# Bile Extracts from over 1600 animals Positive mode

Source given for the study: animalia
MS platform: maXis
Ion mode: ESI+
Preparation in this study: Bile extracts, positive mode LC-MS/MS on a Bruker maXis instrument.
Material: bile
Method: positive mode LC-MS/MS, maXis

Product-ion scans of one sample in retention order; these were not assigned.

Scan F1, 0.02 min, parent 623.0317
'540.007' '100'
'623.032' '87'
'477.991' '38'
'558.015' '32'
'475.993' '25'
'393.967' '20'
'455.991' '17'
'413.975' '13'
'415.971' '11'
'331.952' '10'

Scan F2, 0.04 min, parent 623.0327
'540.006' '100'
'623.033' '91'
'477.988' '38'
'558.017' '30'
'475.994' '22'
'393.971' '20'
'455.988' '18'
'413.975' '17'
'415.973' '15'
'541.005' '13'

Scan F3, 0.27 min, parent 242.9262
'241.155' '100'
'104.107' '17'
'196.099' '8'
'114.067' '5'
'146.095' '5'
'118.090' '4'
'130.100' '4'
'185.964' '4'
'124.082' '3'
'184.106' '3'

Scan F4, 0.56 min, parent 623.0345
'540.007' '100'
'623.031' '82'
'477.989' '43'
'558.017' '32'
'393.969' '23'
'475.992' '22'
'455.986' '22'
'331.955' '14'
'413.976' '13'
'541.009' '11'

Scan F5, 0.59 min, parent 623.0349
'623.034' '100'
'540.008' '99'
'477.991' '44'
'558.020' '32'
'475.993' '28'
'393.971' '24'
'455.988' '23'
'413.977' '23'
'415.971' '16'
'289.945' '16'

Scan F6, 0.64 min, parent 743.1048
'622.026' '100'
'105.071' '29'
'623.040' '17'
'122.095' '14'
'621.919' '14'
'299.067' '6'
'643.994' '6'
'539.992' '6'
'169.984' '5'
'478.978' '5'

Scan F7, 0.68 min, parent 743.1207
'622.035' '100'
'122.098' '21'
'105.072' '16'
'623.026' '16'
'540.010' '9'
'644.004' '8'
'106.078' '4'
'622.159' '3'
'624.029' '3'
'315.009' '3'

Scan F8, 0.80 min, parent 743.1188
'622.030' '100'
'105.073' '35'
'623.034' '20'
'122.098' '12'
'540.012' '8'
'624.042' '4'
'123.099' '3'
'106.076' '3'
'644.029' '3'
'103.057' '2'

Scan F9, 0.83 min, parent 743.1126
'622.030' '100'
'105.071' '23'
'623.040' '13'
'122.099' '11'
'539.998' '5'
'624.015' '4'
'643.995' '4'
'621.865' '4'
'106.077' '3'
'478.004' '2'

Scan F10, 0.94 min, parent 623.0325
'540.006' '100'
'623.031' '93'
'477.989' '39'
'558.017' '34'
'393.971' '26'
'455.989' '23'
'475.992' '20'
'413.976' '17'
'415.971' '16'
'331.953' '12'

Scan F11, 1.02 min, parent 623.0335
'540.007' '100'
'623.033' '85'
'477.989' '37'
'558.016' '36'
'475.994' '21'
'393.970' '21'
'455.986' '19'
'415.971' '14'
'413.977' '13'
'541.010' '12'

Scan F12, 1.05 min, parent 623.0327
'540.006' '100'
'623.033' '86'
'477.989' '36'
'558.015' '34'
'475.993' '26'
'393.969' '24'
'455.986' '21'
'413.976' '14'
'415.972' '13'
'331.954' '10'

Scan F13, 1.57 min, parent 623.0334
'540.007' '100'
'623.034' '86'
'477.990' '40'
'558.015' '34'
'455.989' '24'
'475.992' '24'
'393.971' '23'
'415.972' '13'
'413.972' '13'
'331.956' '12'

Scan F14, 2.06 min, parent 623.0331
'540.007' '100'
'623.033' '95'
'477.989' '45'
'558.016' '37'
'393.969' '24'
'475.990' '23'
'455.988' '21'
'413.975' '15'
'541.010' '14'
'415.973' '13'

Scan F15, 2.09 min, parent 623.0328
'540.005' '100'
'623.033' '85'
'477.988' '40'
'558.018' '32'
'393.970' '25'
'475.994' '23'
'455.988' '22'
'413.979' '16'
'415.973' '15'
'331.954' '13'

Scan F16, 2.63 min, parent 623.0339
'540.006' '100'
'623.033' '99'
'477.989' '37'
'558.019' '34'
'475.991' '23'
'455.988' '22'
'393.970' '22'
'413.976' '20'
'415.973' '19'
'541.009' '13'

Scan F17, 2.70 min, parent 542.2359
'203.105' '100'
'204.110' '12'
'185.096' '11'
'217.133' '11'
'232.064' '9'
'126.026' '8'
'203.056' '7'
'248.107' '7'
'261.166' '7'
'173.129' '7'

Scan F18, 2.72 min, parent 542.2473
'203.101' '100'
'204.109' '18'
'141.097' '11'
'243.188' '9'
'418.282' '8'
'186.094' '8'
'223.094' '8'
'329.189' '8'
'189.095' '7'
'508.232' '7'

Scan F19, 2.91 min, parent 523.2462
'354.239' '100'
'523.245' '39'
'355.240' '31'
'398.226' '11'
'246.153' '7'
'352.213' '7'
'399.233' '6'
'505.230' '6'
'380.222' '6'
'126.023' '5'

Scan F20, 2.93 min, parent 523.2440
'354.241' '100'
'523.246' '34'
'355.247' '25'
'352.222' '16'
'398.229' '9'
'354.156' '6'
'505.235' '5'
'507.236' '5'
'336.230' '4'
'203.101' '4'

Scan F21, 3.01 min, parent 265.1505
'126.023' '100'
'145.102' '15'
'127.020' '8'
'223.149' '8'
'199.148' '7'
'225.163' '7'
'108.014' '7'
'137.050' '7'
'146.100' '6'
'195.117' '6'

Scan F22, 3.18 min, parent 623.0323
'540.006' '100'
'623.031' '90'
'477.989' '38'
'558.017' '35'
'393.971' '22'
'475.993' '20'
'455.988' '18'
'413.976' '14'
'541.008' '14'
'415.971' '12'

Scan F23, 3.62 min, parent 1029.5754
'478.261' '100'
'462.265' '47'
'496.268' '43'
'479.265' '30'
'480.271' '28'
'514.281' '25'
'353.246' '21'
'337.251' '13'
'463.270' '12'
'497.272' '12'

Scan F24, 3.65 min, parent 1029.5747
'462.266' '100'
'480.276' '39'
'463.270' '25'
'337.253' '22'
'478.265' '14'
'481.283' '10'
'498.286' '10'
'516.300' '7'
'496.269' '7'
'464.268' '6'

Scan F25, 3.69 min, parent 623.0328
'540.005' '100'
'623.032' '97'
'477.990' '35'
'558.018' '33'
'393.971' '22'
'475.992' '21'
'455.985' '20'
'413.977' '14'
'415.975' '12'
'541.011' '11'

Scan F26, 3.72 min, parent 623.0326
'540.005' '100'
'623.031' '93'
'477.990' '39'
'558.017' '36'
'475.995' '25'
'393.969' '23'
'455.986' '20'
'413.978' '16'
'415.972' '14'
'541.011' '14'

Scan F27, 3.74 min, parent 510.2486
'341.246' '100'
'351.228' '97'
'323.235' '76'
'369.243' '69'
'126.023' '60'
'333.217' '52'
'208.065' '48'
'305.221' '26'
'211.149' '25'
'342.255' '25'

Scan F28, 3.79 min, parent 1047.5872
'462.266' '100'
'460.251' '71'
'478.259' '68'
'480.275' '55'
'496.273' '54'
'514.281' '42'
'463.265' '29'
'516.295' '22'
'479.265' '22'
'335.235' '21'

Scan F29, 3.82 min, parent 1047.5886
'462.267' '100'
'480.277' '51'
'463.271' '30'
'496.271' '29'
'478.262' '28'
'498.286' '26'
'512.269' '22'
'514.281' '22'
'476.246' '22'
'516.297' '21'

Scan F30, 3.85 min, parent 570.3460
'184.074' '100'
'104.109' '24'
'185.078' '10'
'225.125' '10'
'412.207' '8'
'125.000' '7'
'243.133' '6'
'552.334' '6'
'568.215' '5'
'534.325' '4'

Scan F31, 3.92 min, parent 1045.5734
'532.292' '100'
'514.281' '71'
'478.261' '61'
'496.272' '58'
'460.251' '45'
'255.210' '34'
'533.297' '28'
'515.287' '21'
'497.275' '18'
'479.266' '18'

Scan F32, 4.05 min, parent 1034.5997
'462.266' '100'
'480.276' '52'
'498.287' '35'
'463.269' '32'
'481.280' '16'
'516.297' '14'
'337.252' '13'
'499.290' '11'
'464.268' '9'
'1031.594' '8'

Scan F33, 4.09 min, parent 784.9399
'538.279' '100'
'462.266' '95'
'480.277' '43'
'539.284' '33'
'463.271' '30'
'498.291' '28'
'520.268' '22'
'337.251' '18'
'481.279' '14'
'516.299' '14'

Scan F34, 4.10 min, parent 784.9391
'462.266' '100'
'538.281' '95'
'480.275' '47'
'539.284' '34'
'463.271' '26'
'498.283' '24'
'520.266' '24'
'481.276' '19'
'337.253' '18'
'516.298' '12'

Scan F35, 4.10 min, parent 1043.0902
'538.280' '100'
'480.276' '91'
'498.286' '90'
'462.267' '77'
'516.298' '76'
'1031.601' '61'
'1032.598' '35'
'539.284' '31'
'499.291' '28'
'481.278' '27'

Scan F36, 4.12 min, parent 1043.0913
'538.281' '100'
'498.289' '86'
'462.265' '73'
'480.276' '69'
'516.298' '58'
'1031.594' '48'
'1032.595' '29'
'539.287' '26'
'499.289' '26'
'481.278' '21'

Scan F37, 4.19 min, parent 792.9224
'462.267' '100'
'480.277' '38'
'463.272' '31'
'337.250' '26'
'538.272' '22'
'498.288' '20'
'481.282' '16'
'500.216' '15'
'554.248' '12'
'464.253' '11'

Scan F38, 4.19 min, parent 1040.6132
'538.278' '100'
'498.287' '90'
'480.276' '78'
'516.299' '70'
'462.267' '69'
'1031.593' '55'
'539.282' '34'
'1032.603' '34'
'499.289' '27'
'481.281' '23'

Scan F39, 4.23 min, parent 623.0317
'623.032' '100'
'540.006' '99'
'477.989' '42'
'558.018' '34'
'475.993' '23'
'393.970' '22'
'455.989' '20'
'413.977' '17'
'415.972' '15'
'331.954' '11'

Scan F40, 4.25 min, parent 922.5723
'462.266' '100'
'480.275' '38'
'463.271' '35'
'337.251' '24'
'498.287' '14'
'464.261' '10'
'481.284' '10'
'338.253' '8'
'499.292' '7'
'516.296' '6'

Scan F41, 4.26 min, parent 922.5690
'462.266' '100'
'480.276' '33'
'463.266' '27'
'337.253' '22'
'498.289' '15'
'481.280' '9'
'464.266' '9'
'338.252' '5'
'126.026' '4'
'516.292' '4'

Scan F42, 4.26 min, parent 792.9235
'462.267' '100'
'480.275' '48'
'463.268' '39'
'538.285' '30'
'481.278' '19'
'498.291' '19'
'337.256' '17'
'516.295' '16'
'464.265' '13'
'499.293' '12'

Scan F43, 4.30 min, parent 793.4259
'462.263' '100'
'480.280' '57'
'538.284' '38'
'463.276' '31'
'498.286' '26'
'337.258' '18'
'516.296' '15'
'539.283' '13'
'520.272' '11'
'464.269' '10'

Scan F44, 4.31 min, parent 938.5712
'462.267' '100'
'480.277' '47'
'463.270' '34'
'337.253' '26'
'498.287' '17'
'481.279' '11'
'516.302' '9'
'464.273' '9'
'499.291' '8'
'338.256' '5'

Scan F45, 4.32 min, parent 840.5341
'462.264' '100'
'480.277' '33'
'463.268' '25'
'498.287' '20'
'337.250' '19'
'481.280' '11'
'516.299' '10'
'338.251' '7'
'464.269' '7'
'126.024' '6'

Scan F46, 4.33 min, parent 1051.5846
'538.281' '100'
'516.298' '54'
'462.268' '44'
'498.284' '38'
'480.280' '36'
'539.285' '33'
'1031.601' '20'
'520.269' '19'
'517.302' '16'
'463.273' '16'

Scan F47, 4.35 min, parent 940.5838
'462.266' '100'
'480.274' '42'
'463.272' '32'
'337.250' '19'
'498.285' '18'
'516.297' '17'
'464.269' '13'
'481.276' '13'
'538.281' '10'
'499.290' '7'

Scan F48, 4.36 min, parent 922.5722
'462.265' '100'
'480.276' '44'
'463.268' '28'
'498.288' '22'
'337.249' '22'
'516.299' '19'
'481.281' '11'
'464.273' '9'
'338.255' '6'
'499.289' '5'

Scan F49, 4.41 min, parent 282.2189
'250.191' '100'
'179.153' '42'
'251.187' '20'
'222.191' '11'
'282.220' '7'
'180.154' '6'
'223.201' '6'
'114.065' '6'
'179.114' '5'
'95.089' '5'

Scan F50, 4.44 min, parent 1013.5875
'462.266' '100'
'498.286' '93'
'516.296' '79'
'480.279' '75'
'481.284' '30'
'499.285' '27'
'337.251' '25'
'517.303' '25'
'463.268' '20'
'355.262' '17'

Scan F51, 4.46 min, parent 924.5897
'462.266' '100'
'480.278' '62'
'498.286' '49'
'516.298' '40'
'463.272' '31'
'481.279' '23'
'337.251' '23'
'499.290' '17'
'517.298' '15'
'464.275' '8'

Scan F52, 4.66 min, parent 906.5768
'464.281' '100'
'465.285' '28'
'482.292' '16'
'500.302' '13'
'466.282' '8'
'483.297' '5'
'339.267' '4'
'501.306' '4'

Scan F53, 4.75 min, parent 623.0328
'540.006' '100'
'623.032' '94'
'477.989' '40'
'558.016' '35'
'475.994' '25'
'393.970' '24'
'455.986' '19'
'413.976' '16'
'415.972' '14'
'541.009' '13'

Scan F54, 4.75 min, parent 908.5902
'464.282' '100'
'465.285' '32'
'482.294' '14'
'466.283' '12'
'500.303' '11'
'339.265' '6'
'483.296' '5'
'501.311' '4'

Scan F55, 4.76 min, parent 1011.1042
'464.283' '100'
'500.301' '96'
'522.286' '87'
'482.294' '51'
'465.285' '30'
'501.309' '28'
'523.290' '26'
'462.264' '22'
'483.296' '16'
'480.277' '16'

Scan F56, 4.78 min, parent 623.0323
'540.006' '100'
'623.033' '97'
'477.990' '38'
'558.018' '37'
'393.970' '25'
'475.992' '22'
'455.987' '20'
'413.976' '15'
'415.971' '14'
'331.955' '12'

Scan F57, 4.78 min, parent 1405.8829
'500.304' '100'
'464.282' '45'
'482.291' '43'
'906.577' '39'
'501.308' '30'
'907.587' '24'
'999.604' '18'
'465.280' '12'
'483.296' '12'
'1000.599' '10'

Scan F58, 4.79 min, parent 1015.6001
'464.281' '100'
'462.265' '46'
'465.285' '33'
'500.302' '25'
'522.286' '23'
'482.291' '22'
'480.278' '21'
'463.271' '14'
'498.285' '12'
'466.282' '11'

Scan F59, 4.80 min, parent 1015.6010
'464.283' '100'
'462.265' '45'
'465.287' '28'
'480.277' '19'
'482.292' '17'
'500.298' '17'
'522.285' '16'
'463.269' '15'
'466.282' '10'
'498.285' '8'

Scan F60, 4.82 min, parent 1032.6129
'464.281' '100'
'465.286' '27'
'482.293' '24'
'500.303' '24'
'522.281' '11'
'483.295' '8'
'466.278' '8'
'544.268' '8'
'501.307' '7'
'339.267' '5'

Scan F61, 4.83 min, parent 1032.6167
'464.280' '100'
'465.284' '32'
'482.293' '27'
'500.300' '19'
'483.297' '11'
'466.285' '11'
'501.304' '7'
'522.287' '7'
'622.029' '6'
'504.276' '4'

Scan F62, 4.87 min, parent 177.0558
'149.026' '100'
'121.030' '25'
'150.027' '14'
'167.035' '7'
'150.070' '4'
'122.030' '3'

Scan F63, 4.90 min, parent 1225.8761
'373.274' '100'
'355.263' '26'
'374.275' '23'
'391.282' '15'
'817.582' '11'
'356.265' '9'
'818.584' '6'
'799.574' '6'
'800.581' '4'
'392.287' '4'

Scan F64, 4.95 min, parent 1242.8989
'426.320' '100'
'373.272' '69'
'817.582' '55'
'818.587' '29'
'427.323' '28'
'355.261' '23'
'431.276' '20'
'374.275' '16'
'391.281' '10'
'839.567' '9'

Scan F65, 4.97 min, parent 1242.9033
'426.319' '100'
'373.273' '71'
'817.583' '40'
'427.326' '33'
'355.262' '27'
'374.277' '23'
'431.274' '20'
'818.588' '20'
'391.284' '13'
'839.567' '8'

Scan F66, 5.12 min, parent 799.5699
'355.262' '100'
'373.272' '37'
'356.265' '26'
'413.265' '12'
'391.282' '11'
'374.275' '9'
'409.292' '7'
'343.262' '6'
'337.252' '5'
'357.269' '4'

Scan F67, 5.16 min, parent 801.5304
'411.249' '100'
'414.297' '30'
'412.252' '27'
'355.260' '17'
'356.292' '14'
'413.263' '14'
'373.271' '6'
'415.302' '5'
'357.293' '5'
'432.305' '3'

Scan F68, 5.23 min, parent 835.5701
'445.289' '100'
'413.267' '86'
'411.251' '78'
'414.271' '50'
'446.295' '30'
'412.254' '28'
'431.273' '17'
'355.260' '16'
'409.247' '15'
'446.259' '12'

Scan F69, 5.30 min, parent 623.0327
'540.006' '100'
'623.032' '95'
'477.987' '39'
'558.015' '29'
'475.995' '29'
'393.970' '21'
'455.993' '19'
'413.975' '19'
'415.973' '15'
'541.009' '12'

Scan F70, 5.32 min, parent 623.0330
'540.005' '100'
'623.031' '85'
'477.990' '40'
'558.020' '29'
'475.996' '23'
'393.969' '22'
'455.985' '19'
'415.972' '17'
'413.979' '15'
'541.009' '15'

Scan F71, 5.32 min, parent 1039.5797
'462.267' '100'
'463.269' '28'
'480.275' '28'
'337.250' '19'
'506.272' '14'
'464.266' '11'
'481.275' '10'
'498.290' '8'
'524.290' '7'
'338.252' '5'

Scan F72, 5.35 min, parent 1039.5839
'462.266' '100'
'480.275' '28'
'463.274' '19'
'506.276' '14'
'337.255' '14'
'464.275' '8'
'507.275' '6'
'338.253' '6'
'482.278' '6'
'498.287' '5'

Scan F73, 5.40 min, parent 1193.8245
'431.275' '100'
'803.544' '91'
'804.547' '50'
'413.266' '44'
'432.278' '24'
'414.269' '12'
'805.551' '12'
'454.294' '8'
'411.249' '6'
'433.282' '4'

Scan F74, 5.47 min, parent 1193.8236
'413.264' '100'
'414.268' '29'
'803.544' '28'
'804.545' '14'
'805.553' '4'
'415.271' '3'

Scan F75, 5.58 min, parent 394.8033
'184.073' '100'
'125.001' '12'
'264.267' '10'
'185.075' '5'
'393.258' '4'
'262.163' '3'
'393.207' '2'
'250.211' '2'

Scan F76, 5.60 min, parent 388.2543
'386.326' '100'
'184.075' '91'
'280.166' '45'
'327.252' '44'
'225.221' '21'
'298.177' '19'
'369.275' '11'
'144.100' '11'
'370.272' '9'
'254.203' '8'

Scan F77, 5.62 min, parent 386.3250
'184.074' '100'
'386.322' '86'
'327.258' '32'
'225.221' '20'
'144.107' '17'
'243.234' '17'
'280.155' '16'
'185.079' '15'
'125.000' '14'
'384.321' '12'

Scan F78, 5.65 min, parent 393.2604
'184.075' '100'
'393.256' '21'
'262.151' '11'
'336.188' '8'
'355.255' '7'
'125.002' '7'
'280.162' '7'
'147.107' '6'
'185.080' '6'
'149.103' '6'

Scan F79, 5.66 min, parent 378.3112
'378.309' '100'
'184.076' '25'
'114.068' '23'
'334.279' '13'
'360.300' '13'
'125.002' '7'
'152.085' '4'
'149.135' '3'
'335.286' '3'
'331.958' '3'

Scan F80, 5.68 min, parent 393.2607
'184.073' '100'
'393.261' '45'
'185.080' '15'
'114.070' '11'
'124.988' '11'
'147.118' '10'
'125.005' '10'
'213.169' '9'
'355.258' '9'
'254.195' '8'

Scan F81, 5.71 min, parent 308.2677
'308.267' '100'
'139.079' '32'
'238.250' '17'
'226.250' '16'
'126.067' '11'
'280.282' '10'
'139.048' '9'
'306.270' '6'
'184.063' '6'
'273.183' '6'

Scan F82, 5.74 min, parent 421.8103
'184.075' '100'
'362.315' '96'
'363.315' '25'
'264.267' '14'
'114.067' '9'
'346.236' '9'
'185.066' '6'
'364.322' '5'
'125.003' '4'
'253.205' '4'

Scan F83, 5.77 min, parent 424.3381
'184.074' '100'
'362.311' '79'
'424.341' '39'
'185.078' '21'
'363.319' '21'
'252.273' '20'
'369.280' '17'
'137.050' '17'
'125.002' '16'
'355.266' '15'

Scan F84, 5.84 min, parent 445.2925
'445.288' '100'
'184.076' '14'
'137.039' '7'
'121.105' '3'
'185.073' '3'
'159.071' '2'
'443.312' '2'
'253.151' '2'
'315.231' '2'
'409.289' '2'

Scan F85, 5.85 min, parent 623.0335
'540.009' '100'
'623.034' '88'
'477.988' '37'
'558.020' '30'
'393.971' '29'
'455.988' '22'
'475.991' '21'
'415.971' '14'
'331.954' '13'
'413.975' '12'

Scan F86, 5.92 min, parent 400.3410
'400.338' '100'
'398.335' '78'
'184.068' '57'
'144.104' '45'
'380.324' '41'
'141.065' '29'
'341.263' '27'
'381.328' '15'
'240.271' '13'
'355.265' '11'

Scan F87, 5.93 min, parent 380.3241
'380.325' '100'
'114.066' '23'
'336.305' '17'
'184.072' '8'
'337.307' '5'
'95.083' '2'
'362.320' '2'
'225.155' '2'
'378.294' '2'
'264.165' '2'

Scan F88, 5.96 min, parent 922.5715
'462.263' '100'
'463.269' '21'
'184.074' '18'
'337.252' '16'
'480.278' '15'
'498.295' '12'
'464.273' '10'
'353.247' '10'
'518.326' '9'
'481.274' '6'

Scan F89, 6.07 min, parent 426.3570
'184.074' '100'
'426.359' '50'
'137.047' '24'
'276.228' '15'
'185.079' '12'
'100.079' '12'
'327.079' '11'
'124.998' '11'
'95.088' '9'
'144.105' '7'

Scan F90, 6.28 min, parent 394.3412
'362.316' '100'
'394.342' '93'
'184.079' '23'
'114.069' '19'
'291.279' '18'
'363.320' '18'
'336.296' '14'
'281.279' '11'
'362.242' '7'
'337.197' '7'

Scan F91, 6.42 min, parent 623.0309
'623.033' '100'
'540.008' '89'
'477.991' '58'
'558.018' '35'
'393.965' '28'
'475.998' '27'
'455.986' '20'
'184.074' '19'
'413.976' '17'
'541.014' '16'

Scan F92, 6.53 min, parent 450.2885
'184.073' '100'
'126.023' '52'
'404.289' '14'
'121.101' '11'
'262.263' '10'
'135.121' '8'
'107.087' '7'
'279.259' '7'
'123.123' '7'
'448.381' '6'

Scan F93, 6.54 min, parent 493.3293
'268.299' '100'
'208.028' '55'
'190.018' '32'
'368.313' '27'
'184.074' '27'
'126.057' '22'
'269.301' '19'
'100.039' '16'
'286.309' '12'
'350.305' '9'

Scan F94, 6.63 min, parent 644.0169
'465.232' '100'
'286.989' '94'
'184.074' '33'
'466.239' '28'
'287.987' '8'
'185.079' '8'
'304.988' '7'
'241.086' '5'
'465.131' '5'
'111.002' '5'

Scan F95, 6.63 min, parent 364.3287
'364.327' '100'
'139.077' '10'
'294.321' '7'
'336.343' '4'
'176.042' '4'
'140.081' '4'
'152.086' '3'
'126.065' '3'
'245.153' '3'

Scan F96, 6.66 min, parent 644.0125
'465.233' '100'
'286.991' '60'
'184.072' '21'
'466.230' '18'
'304.991' '6'
'644.004' '6'
'587.501' '5'
'113.051' '5'
'286.898' '5'
'112.052' '5'

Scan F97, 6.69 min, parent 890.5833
'464.283' '100'
'465.284' '35'
'184.074' '15'
'466.277' '10'
'482.300' '7'
'339.258' '6'
'355.262' '6'
'104.108' '4'
'464.187' '4'
'356.264' '4'

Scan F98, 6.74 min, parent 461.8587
'184.075' '100'
'124.999' '11'
'185.078' '10'
'264.262' '8'
'458.382' '7'
'153.043' '5'
'175.115' '4'
'339.264' '4'
'124.953' '4'
'204.998' '4'

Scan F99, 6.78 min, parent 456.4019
'184.075' '100'
'355.255' '22'
'454.367' '19'
'119.089' '17'
'454.340' '16'
'201.166' '15'
'245.155' '14'
'126.022' '13'
'209.134' '13'
'227.140' '12'

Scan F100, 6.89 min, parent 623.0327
'540.006' '100'
'623.033' '94'
'477.988' '40'
'558.020' '30'
'475.990' '26'
'455.987' '20'
'413.977' '17'
'393.971' '17'
'415.970' '15'
'331.953' '14'

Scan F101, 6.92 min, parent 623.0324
'540.006' '100'
'623.034' '88'
'558.017' '41'
'477.995' '32'
'475.995' '30'
'393.974' '29'
'455.985' '22'
'413.977' '17'
'415.976' '15'
'331.957' '13'

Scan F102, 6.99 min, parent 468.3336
'184.074' '100'
'137.047' '26'
'185.077' '14'
'236.234' '8'
'140.071' '8'
'137.000' '4'
'138.049' '3'
'337.275' '3'
'450.254' '3'
'394.286' '3'

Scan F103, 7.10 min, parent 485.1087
'184.071' '100'
'375.173' '32'
'239.172' '22'
'319.104' '19'
'240.176' '18'
'135.118' '15'
'124.998' '13'
'200.140' '13'
'311.193' '13'
'483.374' '13'

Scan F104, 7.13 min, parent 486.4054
'486.406' '100'
'184.075' '22'
'105.077' '5'
'375.162' '4'
'239.165' '4'
'152.050' '3'
'386.170' '3'
'484.412' '3'
'471.389' '3'
'445.255' '3'

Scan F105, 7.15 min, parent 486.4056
'486.411' '100'
'184.072' '72'
'152.056' '8'
'240.186' '7'
'240.162' '6'
'484.450' '6'
'257.260' '5'
'228.229' '5'
'125.000' '5'
'113.088' '5'

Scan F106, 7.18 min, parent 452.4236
'452.423' '100'
'184.076' '28'
'137.048' '8'
'205.187' '4'
'206.182' '4'
'325.283' '4'
'211.076' '3'
'98.992' '2'
'353.267' '2'
'95.088' '2'

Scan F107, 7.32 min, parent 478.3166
'184.073' '100'
'126.023' '54'
'137.045' '28'
'124.995' '14'
'185.085' '14'
'135.122' '10'
'432.314' '9'
'444.390' '6'
'289.279' '6'
'97.074' '6'

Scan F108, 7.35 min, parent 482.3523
'184.074' '100'
'137.046' '29'
'185.078' '11'
'264.270' '10'
'465.231' '8'
'126.028' '4'
'104.109' '4'
'125.001' '3'
'138.052' '3'
'311.317' '3'

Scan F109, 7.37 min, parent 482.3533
'184.074' '100'
'137.047' '23'
'185.075' '9'
'264.272' '9'
'184.030' '5'
'465.217' '4'
'265.271' '3'
'367.271' '3'
'125.002' '3'
'104.109' '3'

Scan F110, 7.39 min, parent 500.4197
'500.419' '100'
'482.409' '64'
'216.113' '48'
'483.413' '20'
'217.117' '14'
'184.072' '3'
'484.410' '3'
'218.117' '2'

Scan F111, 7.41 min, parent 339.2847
'339.289' '100'
'100.076' '98'
'320.292' '35'
'95.088' '34'
'130.067' '34'
'213.920' '33'
'152.112' '29'
'321.290' '29'
'193.200' '27'
'96.082' '26'

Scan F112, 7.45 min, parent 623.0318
'540.006' '100'
'623.033' '97'
'477.990' '51'
'558.016' '38'
'393.973' '26'
'475.991' '26'
'413.980' '17'
'455.989' '17'
'331.957' '17'
'415.972' '11'

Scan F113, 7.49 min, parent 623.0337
'540.007' '100'
'623.029' '78'
'477.984' '32'
'558.018' '28'
'393.971' '25'
'475.995' '25'
'455.984' '20'
'413.980' '20'
'184.073' '18'
'541.008' '16'

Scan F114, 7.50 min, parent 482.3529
'184.075' '100'
'137.046' '26'
'264.265' '10'
'185.078' '5'
'124.998' '4'
'265.273' '3'
'138.049' '3'
'465.212' '3'

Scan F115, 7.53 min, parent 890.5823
'464.277' '100'
'184.076' '27'
'465.286' '25'
'355.265' '16'
'482.288' '15'
'466.279' '11'
'464.178' '7'
'339.273' '6'
'126.021' '5'
'467.277' '5'

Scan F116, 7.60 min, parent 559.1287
'559.129' '100'
'224.061' '10'
'225.050' '9'
'287.003' '8'
'300.058' '8'
'184.071' '7'
'227.042' '7'
'301.061' '7'
'556.448' '6'
'499.162' '5'

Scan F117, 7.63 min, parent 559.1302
'559.130' '100'
'225.063' '8'
'355.070' '6'
'225.039' '6'
'299.049' '6'
'227.044' '6'
'226.040' '5'
'287.006' '5'
'264.262' '5'
'285.007' '5'

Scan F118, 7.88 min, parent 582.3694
'397.363' '100'
'155.012' '30'
'398.381' '17'
'410.365' '13'
'397.277' '13'
'98.988' '11'
'106.050' '11'
'104.110' '10'
'184.079' '10'
'173.013' '10'
